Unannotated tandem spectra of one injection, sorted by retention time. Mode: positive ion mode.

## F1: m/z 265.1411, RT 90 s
mz,intensity
265.142,100
249.112,35
248.110,33
247.131,26
241.066,23
209.114,21
207.107,18
190.201,20
189.133,20
187.074,21
186.078,18
185.081,22
183.088,25
182.087,32
178.084,23
173.064,26
171.118,21
163.060,24
160.121,26
157.081,25
150.114,18
148.090,19
145.100,23
139.039,39
122.068,24
114.094,27
101.060,22
84.045,18

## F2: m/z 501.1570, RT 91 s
mz,intensity
501.156,100
499.163,19
457.065,16
414.165,19
409.064,16
405.061,16
361.148,17
341.976,16
340.081,18
339.114,18
336.195,23
334.655,17
330.168,16
323.107,17
321.028,18
314.113,16
295.088,17
255.092,16
234.125,17
224.093,27
221.082,17
173.082,16
167.062,17
163.062,19
137.095,16
137.057,17
127.040,22
105.074,16

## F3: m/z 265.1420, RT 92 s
mz,intensity
265.142,100
249.119,23
246.163,23
245.147,22
244.090,27
243.069,20
230.108,23
223.150,21
221.062,21
220.155,23
217.079,23
209.118,21
205.084,20
201.007,28
200.064,21
194.938,21
194.048,27
184.109,25
183.048,20
179.065,29
176.985,20
173.100,22
147.119,22
143.107,28
140.082,20
109.065,21
98.976,44
91.043,27

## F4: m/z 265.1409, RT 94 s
mz,intensity
265.144,100
249.143,27
249.121,38
248.120,30
246.163,28
246.123,28
226.115,38
223.046,34
222.984,38
205.160,29
201.046,32
194.971,29
193.064,28
189.130,32
185.077,37
184.052,33
183.088,30
175.079,33
172.084,34
163.116,33
156.059,33
155.109,29
151.095,30
143.055,31
131.085,30
111.041,34
99.045,28
98.980,27

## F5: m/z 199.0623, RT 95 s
mz,intensity
196.080,28
195.012,18
189.089,29
183.153,24
182.166,28
181.128,56
181.088,28
177.975,18
176.042,28
173.077,19
163.061,24
158.962,36
157.049,29
157.024,32
156.141,24
155.069,85
153.083,33
141.048,18
140.047,100
139.073,22
123.040,19
112.007,21
109.027,24
101.066,22
95.083,24
95.048,38
94.039,33
93.068,20

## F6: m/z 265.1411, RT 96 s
mz,intensity
265.140,100
255.142,39
252.100,44
249.158,34
249.066,35
247.122,36
228.110,29
221.153,32
217.075,35
209.083,29
208.092,36
205.069,31
179.065,30
177.009,32
176.029,35
174.135,29
170.033,36
153.090,50
144.985,43
144.082,41
143.107,29
125.098,35
122.106,35
114.087,41
107.050,36
103.040,30
99.048,29
98.974,36

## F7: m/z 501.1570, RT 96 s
mz,intensity
501.155,100
499.219,13
483.228,12
441.316,13
368.164,17
359.251,13
345.185,13
345.086,12
342.116,12
323.115,13
322.133,12
314.250,14
303.161,13
301.087,13
300.105,14
281.135,13
279.009,14
267.118,12
267.092,12
254.105,12
252.094,13
250.087,12
186.045,12
175.107,14
169.083,13
167.075,12
143.084,13
138.063,12

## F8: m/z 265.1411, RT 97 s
mz,intensity
265.142,100
249.153,43
249.109,32
248.115,67
247.172,40
242.995,36
237.149,31
224.126,36
217.070,32
209.120,34
205.120,30
203.141,36
201.021,39
199.233,31
195.079,34
194.976,32
191.107,31
187.083,44
187.050,36
185.081,37
173.064,33
165.044,36
140.096,45
118.995,31
116.964,38
109.029,36
107.084,37
95.083,30

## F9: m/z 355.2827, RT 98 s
mz,intensity
355.284,100
353.186,12
338.145,12
337.224,12
337.168,12
319.250,14
279.010,12
274.096,17
264.115,24
229.066,12
221.059,12
218.078,13
212.982,12
211.097,14
207.133,13
206.064,14
197.106,13
193.082,22
187.118,13
183.100,22
178.076,17
171.105,17
161.053,12
149.095,12
130.174,13
127.954,14
114.090,12
97.036,14

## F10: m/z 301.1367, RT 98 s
mz,intensity
301.135,54
299.167,33
292.148,23
268.073,20
258.254,22
245.136,25
227.114,21
223.049,22
221.085,20
220.137,22
213.098,20
213.025,23
204.117,21
203.067,20
203.039,20
199.022,22
184.052,21
182.081,22
177.025,23
177.004,23
172.087,23
149.060,42
139.978,21
137.059,100
121.089,21
121.043,28
116.071,25
107.083,20

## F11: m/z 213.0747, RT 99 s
mz,intensity
213.076,100
209.057,29
201.078,32
200.064,24
197.111,32
196.172,21
195.066,28
192.048,21
169.091,24
167.070,36
165.058,25
163.037,25
157.096,21
155.124,24
155.106,31
151.039,40
149.063,28
140.049,31
135.076,20
130.090,22
130.020,36
125.060,38
123.077,21
120.080,22
107.087,27
99.046,22
97.031,25
84.958,21

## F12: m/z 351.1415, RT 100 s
mz,intensity
351.142,100
349.197,13
339.078,12
336.275,18
335.280,22
334.296,12
334.212,18
333.302,18
333.177,12
331.189,14
273.071,12
272.063,13
270.129,12
239.089,13
236.143,12
206.121,13
201.126,11
187.096,13
184.055,12
183.096,17
181.081,21
177.091,13
175.049,12
171.027,12
151.102,15
151.044,14
144.063,17
143.110,12

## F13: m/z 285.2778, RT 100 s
mz,intensity
285.278,69
283.183,60
275.065,53
266.135,54
263.104,52
253.083,70
229.039,45
222.124,52
222.086,43
211.094,64
206.121,40
204.077,57
199.107,46
194.976,40
179.035,45
174.022,47
168.967,47
155.142,42
152.059,100
130.161,62
116.075,60
115.036,45
114.094,44
111.121,66
109.100,46
106.063,47
97.028,43
95.085,41

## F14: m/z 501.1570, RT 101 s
mz,intensity
501.157,100
461.249,9
437.191,10
413.148,9
411.110,11
365.111,11
352.105,10
344.185,10
335.114,10
330.653,10
328.145,10
325.087,9
301.143,16
276.125,9
273.091,9
272.060,10
269.215,10
263.085,9
262.808,9
236.060,9
213.102,10
184.908,10
183.096,12
173.082,9
145.045,9
115.041,10
87.044,8
85.030,9

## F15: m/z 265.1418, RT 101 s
mz,intensity
265.141,100
255.123,16
249.091,21
247.025,16
245.070,19
244.078,16
210.096,16
207.107,16
191.123,16
191.074,18
190.069,18
184.109,20
178.058,19
177.070,23
174.989,20
171.996,16
161.096,17
161.058,23
154.049,16
153.073,18
151.039,23
144.110,16
137.026,16
111.048,16
109.065,18
107.087,17
95.047,18
81.068,19

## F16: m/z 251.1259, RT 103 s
mz,intensity
242.082,98
241.087,98
239.140,71
234.100,74
234.018,85
232.994,75
226.956,83
221.050,86
218.054,89
217.154,77
217.107,97
217.084,75
211.097,86
203.093,80
193.062,98
192.097,71
189.054,89
184.058,95
183.104,77
172.123,92
167.078,77
158.092,77
139.093,80
125.096,72
121.027,77
113.058,69
93.068,80
85.030,100

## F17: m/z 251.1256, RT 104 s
mz,intensity
251.123,100
249.123,18
243.097,18
234.045,28
233.991,23
233.155,19
229.066,18
216.080,20
209.115,23
207.176,15
205.123,21
197.083,18
193.088,22
184.157,16
175.110,20
164.982,17
159.114,19
153.091,17
152.135,16
146.996,25
137.054,17
125.101,15
124.089,20
121.056,24
107.085,21
104.013,26
99.044,30
95.050,22

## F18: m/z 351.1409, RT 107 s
mz,intensity
351.140,100
349.194,8
333.299,9
328.653,7
317.136,8
314.134,7
298.152,8
274.088,9
263.024,8
255.095,8
254.108,8
250.073,7
248.148,8
243.070,7
209.118,7
207.113,7
197.120,8
195.119,7
193.085,16
192.144,7
189.067,10
185.095,10
185.033,8
183.093,9
181.084,14
151.096,21
137.091,8
137.054,10

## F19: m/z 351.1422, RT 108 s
mz,intensity
351.140,100
349.197,21
349.115,8
335.276,19
334.308,9
333.302,10
332.175,14
331.191,10
323.140,8
299.122,9
291.000,9
287.103,9
275.171,9
274.077,8
227.082,10
223.130,9
219.051,9
199.053,9
194.009,10
193.062,8
184.067,11
173.121,17
166.085,9
163.055,14
153.125,9
151.099,9
146.052,8
141.098,10

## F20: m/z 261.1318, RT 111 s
mz,intensity
261.133,100
251.082,18
245.135,19
245.124,18
244.131,19
243.138,18
223.136,19
222.077,19
210.062,19
209.158,19
208.138,20
203.106,21
203.070,45
190.072,18
185.076,23
176.074,22
155.107,21
149.052,21
139.117,19
133.050,24
133.018,20
132.102,20
128.060,21
125.101,26
121.104,27
109.065,17
101.046,23
89.060,22

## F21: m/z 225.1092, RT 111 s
mz,intensity
225.108,100
209.156,16
209.136,15
209.095,16
208.093,14
207.136,28
199.056,16
193.063,13
189.090,14
183.099,29
180.101,15
178.086,18
172.043,18
171.038,16
167.074,18
165.090,16
162.059,18
159.104,16
154.086,14
153.087,16
151.036,17
149.095,16
137.028,19
127.111,17
123.117,15
121.060,14
97.067,16
85.030,14

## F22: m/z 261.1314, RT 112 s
mz,intensity
261.130,100
245.122,12
244.150,13
243.033,11
242.005,10
240.140,12
233.134,9
225.154,12
224.990,10
221.115,10
221.083,10
215.108,12
214.100,9
203.082,9
202.136,10
188.988,10
183.099,9
182.116,8
167.145,9
166.087,9
165.123,9
151.071,10
141.087,12
125.096,10
123.077,9
110.014,10
95.047,11
85.043,10

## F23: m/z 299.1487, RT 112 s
mz,intensity
286.034,32
275.261,56
258.250,65
257.250,51
247.138,35
239.088,33
233.225,33
230.134,35
224.141,34
220.117,33
204.069,35
203.071,59
187.073,40
173.059,41
168.110,33
159.084,36
157.067,73
149.061,100
145.053,68
136.120,35
129.122,42
127.041,32
125.059,32
113.140,45
109.104,34
109.030,34
91.052,35
85.032,43

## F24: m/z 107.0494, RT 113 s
mz,intensity
107.049,100
92.068,9

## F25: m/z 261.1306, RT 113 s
mz,intensity
261.132,100
253.178,12
245.182,12
245.116,13
232.100,12
228.162,12
227.111,12
225.149,23
215.050,16
209.149,19
209.121,13
203.144,14
203.070,13
193.060,15
190.198,16
189.027,13
183.143,13
170.064,16
163.080,19
151.097,32
149.098,16
141.060,12
132.106,33
130.086,14
125.096,13
107.050,14
100.940,12
88.080,14

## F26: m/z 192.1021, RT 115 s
mz,intensity
192.102,100
189.040,11
184.077,13
184.057,15
183.064,11
179.054,12
175.073,11
173.082,10
172.048,11
168.977,17
167.978,17
164.044,10
157.084,9
155.090,11
150.092,13
150.058,10
149.988,13
149.960,11
137.033,12
135.117,9
131.083,16
123.043,11
121.069,22
119.084,10
119.004,10
116.030,12
108.940,9
105.069,11

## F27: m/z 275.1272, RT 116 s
mz,intensity
265.091,65
257.166,57
256.090,64
254.061,56
241.105,64
239.171,69
239.051,60
234.074,72
233.152,67
230.139,61
215.111,61
215.064,55
210.050,81
200.168,58
181.052,61
171.071,54
165.087,83
165.069,61
151.049,63
147.075,56
139.077,70
135.078,84
125.094,58
113.096,53
109.102,100
107.052,65
97.026,60
91.050,79

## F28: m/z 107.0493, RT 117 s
mz,intensity
107.049,100
91.050,9

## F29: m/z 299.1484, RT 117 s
mz,intensity
297.171,39
283.177,34
281.259,38
280.143,34
280.073,36
258.252,34
257.246,81
246.124,62
245.114,62
241.053,33
240.032,33
239.063,44
235.093,61
205.082,33
203.067,79
201.053,42
197.123,32
191.108,100
187.074,53
177.120,33
167.083,40
165.095,43
158.070,36
151.073,33
149.060,39
137.061,40
127.040,32
121.066,48

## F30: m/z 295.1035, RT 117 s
mz,intensity
278.114,45
277.094,42
276.981,40
249.211,38
247.097,44
243.060,38
241.121,46
241.072,38
237.097,42
227.051,40
207.903,40
205.081,44
181.084,39
166.087,43
163.058,40
133.050,100
125.099,42
120.081,68
119.050,40
117.045,39
115.037,43
113.130,42
109.067,89
107.046,38
99.044,42
97.031,48
86.032,38
83.089,51

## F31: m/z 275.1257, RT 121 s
mz,intensity
259.082,52
257.172,59
257.115,54
242.134,55
236.109,65
233.077,51
231.102,52
229.102,52
223.061,100
221.152,52
215.066,78
211.135,94
193.063,69
190.094,58
187.077,68
185.000,80
181.132,56
173.079,62
169.080,73
157.067,58
151.112,58
147.075,59
135.041,59
131.974,72
131.044,55
119.032,53
117.022,72
103.040,69

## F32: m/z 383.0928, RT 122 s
mz,intensity
383.096,100
365.328,24
365.160,24
364.208,25
363.294,25
291.028,24
269.136,23
264.037,21
263.069,22
257.077,22
254.080,25
252.131,22
249.977,22
231.059,24
225.111,76
223.093,81
220.087,27
213.112,26
211.091,21
205.125,23
203.166,21
197.111,27
183.101,22
181.082,25
180.072,29
163.065,21
158.981,29
97.030,24

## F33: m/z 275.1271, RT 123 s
mz,intensity
261.112,55
259.122,73
258.164,57
257.253,82
257.179,54
256.166,52
249.117,62
233.084,56
231.035,64
228.124,66
223.130,73
222.077,64
221.084,74
215.069,84
211.109,57
203.183,54
185.100,100
185.030,62
184.055,53
181.049,56
160.917,73
160.108,52
158.993,66
157.067,56
149.023,84
147.061,66
128.109,61
99.046,55

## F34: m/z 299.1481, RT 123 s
mz,intensity
299.149,57
286.087,55
283.172,45
282.138,56
281.135,45
280.096,39
267.092,53
265.112,45
259.061,65
257.247,82
245.116,99
235.151,38
205.088,46
203.111,47
203.069,51
191.106,62
184.112,38
173.094,42
152.970,38
149.058,100
145.060,37
145.047,51
139.077,40
137.062,38
121.065,67
113.062,40
101.098,40
85.030,38

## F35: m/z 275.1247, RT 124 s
mz,intensity
259.198,49
259.169,47
257.246,53
256.055,59
254.089,45
253.068,54
241.182,44
239.124,53
231.117,52
217.127,44
215.210,45
205.123,57
205.098,45
199.025,45
195.135,47
188.075,59
187.121,44
184.060,57
183.077,59
177.130,51
170.098,56
169.065,100
147.080,48
141.091,58
127.040,63
114.056,62
101.064,66
83.049,71

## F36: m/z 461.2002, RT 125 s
mz,intensity
424.134,37
343.083,41
340.140,36
299.150,46
287.140,39
279.126,34
274.093,36
268.159,35
266.147,48
265.148,36
263.125,38
249.145,35
245.118,64
228.107,64
225.107,40
209.115,58
203.069,47
200.116,39
191.108,48
187.075,47
173.096,47
149.097,74
149.062,58
144.072,46
133.049,100
115.039,51
114.093,38
107.048,78

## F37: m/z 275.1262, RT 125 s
mz,intensity
271.958,81
257.133,68
254.108,73
241.148,61
234.121,74
232.097,69
229.123,100
222.174,64
204.952,81
201.106,85
199.129,62
193.090,70
193.021,66
191.068,60
190.999,63
185.083,62
173.102,81
173.053,60
171.084,68
169.064,61
168.135,61
157.065,68
152.990,60
143.112,59
142.098,63
121.056,62
113.075,64
99.047,80

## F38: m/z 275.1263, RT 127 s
mz,intensity
266.160,39
265.114,36
259.166,35
256.149,39
256.090,35
239.107,50
234.097,49
217.130,36
215.103,33
199.070,39
197.095,31
194.039,40
188.068,35
185.093,100
181.088,35
169.093,39
167.142,34
159.081,33
157.059,36
147.078,34
144.067,31
141.094,36
132.070,32
130.066,61
111.079,34
109.098,31
99.077,33
87.049,43

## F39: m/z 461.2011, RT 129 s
mz,intensity
415.256,37
299.156,45
295.099,80
285.092,33
270.142,35
263.130,46
250.106,32
246.116,32
245.116,47
241.138,38
239.092,36
234.134,33
225.110,38
221.130,38
215.109,51
214.109,31
209.116,45
203.069,89
191.107,54
191.074,34
185.096,58
170.072,54
150.065,59
140.070,33
133.049,100
131.050,36
115.036,83
107.050,31

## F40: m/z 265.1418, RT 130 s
mz,intensity
265.140,100
249.113,18
249.079,18
248.106,17
247.142,24
246.166,22
242.029,19
231.132,19
229.196,17
228.113,20
205.126,27
204.072,18
194.053,17
193.060,17
169.098,17
168.107,17
159.084,24
153.071,18
147.083,17
146.067,16
145.103,18
139.039,35
123.084,24
121.102,17
119.080,19
116.041,16
109.065,21
97.032,16

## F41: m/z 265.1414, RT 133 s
mz,intensity
265.144,100
252.094,22
247.206,17
247.135,18
244.053,23
236.117,22
235.002,19
229.160,17
228.074,16
219.080,16
203.110,17
199.107,17
192.040,16
191.112,24
188.079,17
187.110,20
181.087,19
177.104,19
176.076,16
173.066,17
170.069,23
169.016,17
136.891,20
135.080,20
121.097,16
111.056,16
95.083,17
85.960,17

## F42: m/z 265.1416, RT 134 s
mz,intensity
265.140,100
263.243,21
249.109,51
248.113,18
247.097,19
244.065,19
241.084,24
223.094,24
210.085,18
208.133,19
193.066,25
175.076,19
173.100,19
173.053,17
166.164,19
162.089,22
161.098,17
160.061,19
149.098,21
149.018,18
147.083,18
145.045,20
140.966,19
132.050,21
130.047,21
99.044,21
95.085,26
85.100,17

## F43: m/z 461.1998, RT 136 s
mz,intensity
459.174,38
345.185,33
311.146,38
301.140,36
295.092,44
259.079,33
257.118,58
251.129,45
245.119,79
227.112,46
224.096,38
223.095,50
210.041,38
209.116,85
203.072,55
197.053,32
191.112,50
183.128,32
173.095,42
149.093,50
143.107,37
133.048,100
123.043,40
115.039,73
107.049,56
97.030,35
89.058,32
81.037,34

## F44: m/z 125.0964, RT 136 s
mz,intensity
125.094,100
110.043,33
107.086,32
97.071,26
96.065,10
95.045,14
88.929,18
84.956,22

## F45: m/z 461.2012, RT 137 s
mz,intensity
419.227,23
393.068,25
365.115,24
351.661,24
320.113,25
311.146,22
299.142,28
295.104,21
275.130,24
265.140,38
263.128,63
261.112,36
259.070,22
245.110,42
215.111,24
210.116,27
209.120,25
209.092,28
203.068,42
197.089,22
191.105,22
191.066,22
179.056,24
173.099,72
165.092,22
149.058,37
133.051,100
107.049,29

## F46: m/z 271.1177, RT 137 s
mz,intensity
271.120,100
252.132,21
250.074,34
241.096,16
235.166,15
228.109,21
218.198,17
209.116,15
201.004,16
193.057,19
190.997,16
181.146,18
170.975,16
153.091,16
148.087,17
146.057,16
137.061,38
135.069,22
133.066,17
132.077,16
125.061,18
122.104,15
114.068,18
113.098,16
110.105,18
110.076,16
109.061,15
109.025,15

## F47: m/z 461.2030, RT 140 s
mz,intensity
314.113,30
299.159,32
278.143,32
275.129,41
267.084,37
265.141,72
263.133,32
259.091,42
251.085,31
250.073,37
245.112,54
237.039,35
233.079,35
223.052,32
206.056,33
204.068,59
203.071,72
201.131,36
191.107,48
185.094,39
179.053,55
173.096,100
149.062,50
145.063,30
133.051,64
132.107,33
120.082,32
107.050,46

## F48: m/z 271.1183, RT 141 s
mz,intensity
271.118,100
255.174,13
250.071,14
249.952,11
235.209,11
229.214,19
228.110,21
225.147,13
207.001,10
193.061,18
191.076,14
185.048,11
184.074,10
172.063,10
165.084,10
148.075,10
145.060,10
144.959,10
141.095,12
139.112,14
137.061,10
133.029,11
111.056,11
109.104,12
109.067,14
107.068,13
107.048,12
95.083,11

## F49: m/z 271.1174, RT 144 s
mz,intensity
271.119,100
255.162,10
254.180,9
250.077,15
246.928,9
242.122,9
240.048,9
237.063,9
228.114,12
226.096,9
205.058,8
193.067,11
191.085,9
185.074,8
184.055,9
175.070,9
171.051,10
170.126,9
159.066,10
153.054,10
148.085,8
141.058,8
137.062,19
123.078,8
109.100,14
107.085,9
107.050,10
103.032,10

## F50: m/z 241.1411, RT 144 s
mz,intensity
241.142,100
235.056,44
234.992,40
231.114,37
225.148,48
223.136,50
222.109,30
207.113,35
207.093,31
200.011,33
199.031,29
198.969,33
195.140,36
195.096,29
185.081,49
182.997,31
168.050,43
165.092,32
163.075,33
162.122,28
151.041,33
149.095,34
125.070,44
117.052,37
116.966,34
109.064,29
106.988,30
101.060,37

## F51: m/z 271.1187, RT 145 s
mz,intensity
271.120,100
253.225,9
253.111,9
250.078,22
230.999,10
229.117,10
228.111,29
228.080,9
212.071,13
211.137,13
195.060,9
193.060,21
192.031,13
186.091,25
185.022,12
184.058,11
181.095,10
176.121,13
169.062,18
153.088,10
151.112,11
145.045,10
141.029,10
139.034,10
137.059,10
136.080,9
125.094,9
107.051,22

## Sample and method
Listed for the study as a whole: Homo sapiens, environmental samples
Acquired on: maXis
Preparation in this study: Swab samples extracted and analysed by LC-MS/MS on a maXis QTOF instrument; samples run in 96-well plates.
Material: house floor surface
Title: Amazon skin and environmental samples
Keywords: Amazon, skin, environment
MassIVE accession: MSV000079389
